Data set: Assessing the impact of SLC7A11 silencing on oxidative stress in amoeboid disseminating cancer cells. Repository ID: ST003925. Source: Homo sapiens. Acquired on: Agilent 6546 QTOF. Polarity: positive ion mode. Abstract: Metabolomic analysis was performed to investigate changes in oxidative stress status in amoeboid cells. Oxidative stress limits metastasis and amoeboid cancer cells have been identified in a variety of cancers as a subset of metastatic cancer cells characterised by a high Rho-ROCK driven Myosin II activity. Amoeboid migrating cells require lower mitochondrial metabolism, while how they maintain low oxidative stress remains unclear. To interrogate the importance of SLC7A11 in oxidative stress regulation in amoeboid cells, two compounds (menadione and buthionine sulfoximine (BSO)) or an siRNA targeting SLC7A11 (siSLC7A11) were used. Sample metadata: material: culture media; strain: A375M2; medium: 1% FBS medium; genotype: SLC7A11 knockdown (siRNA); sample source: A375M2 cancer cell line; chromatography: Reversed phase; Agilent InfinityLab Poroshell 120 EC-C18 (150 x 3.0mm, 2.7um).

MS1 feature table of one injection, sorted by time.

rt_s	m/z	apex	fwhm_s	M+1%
153	212.878	9.1e3	50	-
153	984.709	6.5e3	14	-
156	952.204	7.4e3	8	-
156	110.059	6.7e3	13	-
157	300.644	2.9e4	8	33
157	407.186	2.9e4	21	22
157	776.243	2.6e4	7	29
157	291.639	1.7e4	8	33
157	158.080	1.2e4	10	-
158	439.212	3.8e4	8	18
158	614.295	2.7e4	7	32
158	434.843	1.5e4	31	-
158	307.651	1.1e4	7	28
158	790.259	1.0e4	5	36
159	246.933	8.2e3	45	-
159	808.747	6.0e3	35	-
160	604.790	2.2e4	45	-
160	632.785	7.3e3	27	-
160	414.840	6.9e3	39	-
161	410.816	1.6e4	11	-
161	626.768	1.2e4	21	-
161	444.798	8.1e3	39	-
161	450.810	8.0e3	15	-
161	413.848	8.0e3	8	-
161	818.698	7.1e3	23	-
162	180.929	4.7e4	48	11
162	236.899	3.9e4	16	-
162	239.966	1.4e4	32	17
162	102.942	1.4e4	5	-
162	642.737	1.2e4	6	-
162	218.888	1.0e4	13	-
162	136.930	1.0e4	52	-
162	197.923	9.3e3	5	-
162	447.799	7.6e3	5	-
162	208.908	7.3e3	4	-
162	313.883	7.3e3	3	-
162	321.872	7.2e3	8	-
162	664.707	6.8e3	7	-
162	206.929	6.8e3	3	-
162	398.593	6.8e3	8	-
162	325.865	6.6e3	13	-
162	432.819	6.2e3	5	-
163	117.930	4.7e4	6	-
163	224.885	3.0e4	5	-
163	126.936	2.7e4	7	-
163	100.963	2.6e4	13	13
163	233.890	2.2e4	4	-
163	244.875	2.2e4	5	18
163	185.892	2.2e4	5	-
163	109.942	2.0e4	14	-
163	216.896	2.0e4	4	-
163	340.846	1.8e4	6	-
163	332.855	1.7e4	10	-
163	225.902	1.5e4	5	-
163	466.773	1.4e4	8	-
163	512.778	1.4e4	9	-
163	496.801	1.1e4	14	-
163	351.830	8.8e3	10	-
163	320.850	8.5e3	15	-
163	177.903	8.4e3	7	-
163	359.819	7.5e3	8	-
163	302.890	7.5e3	14	-
163	439.811	7.1e3	4	-
163	314.841	6.2e3	5	-
163	122.912	6.1e3	7	-
164	174.877	4.6e4	9	-
164	236.886	2.2e4	13	-
164	158.900	1.2e4	13	-
164	213.870	7.0e3	5	-
164	401.794	6.2e3	4	-
165	145.909	2.5e4	10	-
165	382.821	2.4e4	12	-
165	210.887	2.3e4	9	-
165	160.923	1.4e4	13	28
165	263.848	1.3e4	10	19
165	137.920	1.2e4	13	-
165	271.837	1.0e4	7	-
165	302.862	9.6e3	12	-
165	309.853	9.0e3	10	-
165	458.783	8.4e3	10	28
165	328.827	7.4e3	10	-
165	286.851	7.3e3	11	-
165	385.816	7.1e3	11	42
165	596.728	6.5e3	7	-
165	255.860	6.3e3	11	-
165	205.881	6.0e3	12	-
165	301.865	5.9e3	12	53
166	275.866	2.0e4	7	-
166	450.796	1.6e4	11	32
166	320.838	1.4e4	11	-
166	168.911	1.2e4	11	-
166	336.816	1.1e4	9	-
166	317.843	8.9e3	8	-
166	268.876	6.2e3	8	-
167	267.877	2.2e4	12	26
167	324.867	1.4e4	14	30
167	580.752	7.7e3	13	-
167	260.887	7.3e3	11	-
167	374.833	6.6e3	9	-
168	344.873	3.8e4	9	11
